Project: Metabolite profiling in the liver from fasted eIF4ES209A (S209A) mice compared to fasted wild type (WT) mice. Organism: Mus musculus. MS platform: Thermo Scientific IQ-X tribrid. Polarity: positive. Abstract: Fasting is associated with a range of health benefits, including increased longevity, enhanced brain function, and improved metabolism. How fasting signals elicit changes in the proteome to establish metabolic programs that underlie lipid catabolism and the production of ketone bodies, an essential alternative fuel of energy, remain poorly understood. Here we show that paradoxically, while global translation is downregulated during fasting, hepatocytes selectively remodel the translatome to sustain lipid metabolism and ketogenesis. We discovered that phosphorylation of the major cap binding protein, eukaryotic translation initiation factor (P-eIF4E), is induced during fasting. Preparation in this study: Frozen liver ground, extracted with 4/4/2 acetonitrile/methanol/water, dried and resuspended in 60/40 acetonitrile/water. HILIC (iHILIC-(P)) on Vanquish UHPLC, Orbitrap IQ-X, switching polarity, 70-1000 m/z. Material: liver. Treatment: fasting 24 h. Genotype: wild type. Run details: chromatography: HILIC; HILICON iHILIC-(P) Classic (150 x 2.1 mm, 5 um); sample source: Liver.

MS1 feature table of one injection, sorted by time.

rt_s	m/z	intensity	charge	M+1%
89	399.275	5.2e5	-	-
89	438.379	5.2e5	-	-
89	482.405	4.8e5	-	-
89	163.075	4.5e5	-	-
89	526.431	4.1e5	-	-
89	570.458	3.6e5	-	-
89	279.232	3.6e5	-	-
89	204.105	3.3e5	-	-
89	394.353	3.2e5	-	-
89	614.484	3.2e5	-	-
89	211.169	2.8e5	-	-
89	352.321	2.7e5	-	-
89	522.286	2.7e5	-	-
89	109.101	2.6e5	-	-
89	512.416	2.4e5	-	-
89	688.346	2.3e5	-	-
89	468.390	2.2e5	-	-
89	424.364	2.1e5	-	-
89	272.222	1.8e5	-	-
89	350.327	1.8e5	-	-
89	600.468	1.8e5	-	-
89	107.085	1.5e5	-	-
89	200.164	1.5e5	-	-
89	377.327	1.5e5	-	-
89	353.232	1.4e5	-	-
89	380.338	1.2e5	-	-
89	121.101	1.1e5	-	-
91	353.269	4.7e5	-	-
91	788.608	4.3e5	-	-
91	89.730	3.6e5	-	-
91	263.237	3.5e5	-	-
91	149.060	3.2e5	-	-
91	854.566	3.1e5	-	-
91	820.585	2.9e5	-	-
91	327.253	2.8e5	-	-
91	828.552	2.7e5	-	-
91	300.290	2.5e5	-	-
91	84.396	2.4e5	-	-
91	371.243	2.2e5	-	-
91	229.143	1.9e5	-	-
